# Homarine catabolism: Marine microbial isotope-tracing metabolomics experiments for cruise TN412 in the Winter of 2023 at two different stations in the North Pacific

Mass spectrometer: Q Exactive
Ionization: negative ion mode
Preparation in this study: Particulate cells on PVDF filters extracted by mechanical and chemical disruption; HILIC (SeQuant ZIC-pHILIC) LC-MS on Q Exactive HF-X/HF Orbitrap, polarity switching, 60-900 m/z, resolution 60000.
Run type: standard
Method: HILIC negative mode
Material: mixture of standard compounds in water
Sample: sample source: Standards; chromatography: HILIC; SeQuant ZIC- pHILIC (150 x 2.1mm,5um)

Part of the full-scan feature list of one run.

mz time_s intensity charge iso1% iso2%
137.046 1464 2.2e5 - - -
149.962 1464 7.2e4 - - -
235.083 1464 6.7e4 - - -
156.056 1464 5.8e4 - - -
215.009 1464 4.5e4 - - -
170.046 1464 3.7e4 - - -
94.029 1465 4.6e5 - - -
129.029 1465 3.2e5 - - -
102.018 1465 2.6e5 - - -
78.918 1465 1.1e5 - - -
118.014 1465 5.7e4 - - -
151.070 1465 4.9e4 - - -
207.953 1465 4.8e4 - - -
134.043 1465 3.8e4 - - -
123.030 1466 1.4e5 - - -
130.013 1466 1.1e5 - - -
103.002 1466 8.7e4 - - -
150.958 1466 7.6e4 - - -
146.046 1466 5.6e4 - - -
120.032 1466 4.0e4 - - -
215.068 1467 3.8e4 - - -
133.984 1469 1.6e5 - - -
197.067 1469 6.6e4 - - -
101.982 1469 5.2e4 - - -
157.011 1469 4.9e4 - - -
174.940 1469 4.4e4 - - -
272.924 1469 3.7e4 - - -
61.017 1470 4.1e5 - - -
61.001 1471 3.6e5 - - -
139.014 1471 1.6e5 - - -
90.018 1471 1.1e5 - - -
120.019 1471 4.2e5 - - -
84.019 1471 4.1e5 - - -
104.024 1471 2.3e5 - - -
85.028 1471 1.3e5 - - -
80.013 1471 1.1e5 - - -
106.016 1471 1.0e5 - - -
88.039 1471 8.3e4 - - -
219.052 1471 5.9e4 - - -
139.033 1471 4.8e4 - - -
118.013 1471 4.2e4 - - -
194.068 1471 4.1e4 - - -
180.060 1471 3.7e4 - - -
72.008 1472 4.3e5 - - -
131.035 1472 4.1e5 - - -
97.003 1472 3.4e5 - - -
135.030 1472 2.7e5 - - -
71.013 1472 2.0e5 - - -
102.055 1472 1.1e5 - - -
99.008 1472 1.0e5 - - -
147.055 1472 9.6e4 - - -
146.054 1472 7.8e4 - - -
89.980 1472 7.2e4 - - -
161.035 1472 5.4e4 - - -
140.054 1472 5.1e4 - - -
149.071 1472 4.5e4 - - -
149.082 1472 4.4e4 - - -
117.029 1473 9.0e4 - - -
165.049 1473 6.8e4 - - -
190.918 1473 5.4e4 - - -
101.060 1474 1.5e5 - - -
144.019 1474 8.4e4 - - -
226.890 1474 4.6e4 - - -
67.029 1475 4.0e5 - - -
84.027 1475 2.7e5 - - -
109.003 1475 1.8e5 - - -
96.056 1475 1.6e5 - - -
115.039 1475 1.3e5 - - -
94.040 1475 1.2e5 - - -
80.000 1475 7.9e4 - - -
109.022 1475 7.1e4 - - -
81.008 1475 7.0e4 - - -
161.082 1475 6.6e4 - - -
67.001 1475 6.0e4 - - -
120.027 1475 5.9e4 - - -
112.014 1476 9.7e4 - - -
117.020 1476 8.9e4 - - -
171.138 1476 5.5e4 - - -
248.079 1476 5.2e4 - - -
231.088 1476 4.1e4 - - -
96.959 1477 5.7e4 - - -
185.056 1477 4.6e4 - - -
163.025 1477 4.3e4 - - -
93.033 1478 4.4e5 - - -
214.080 1478 8.8e4 - - -
179.045 1478 7.3e4 - - -
152.082 1478 4.8e4 - - -
112.998 1479 1.1e5 - - -
77.990 1479 6.0e4 - - -
226.073 1479 4.7e4 - - -
99.027 1480 1.2e5 - - -
151.033 1480 4.2e4 - - -
172.976 1481 1.1e5 - - -
130.050 1481 5.3e4 - - -
123.997 1481 4.4e4 - - -
142.050 1481 3.9e4 - - -
61.001 1482 3.7e5 - - -
184.007 1482 1.2e5 - - -
181.036 1482 6.3e4 - - -
212.235 1482 4.4e4 - - -
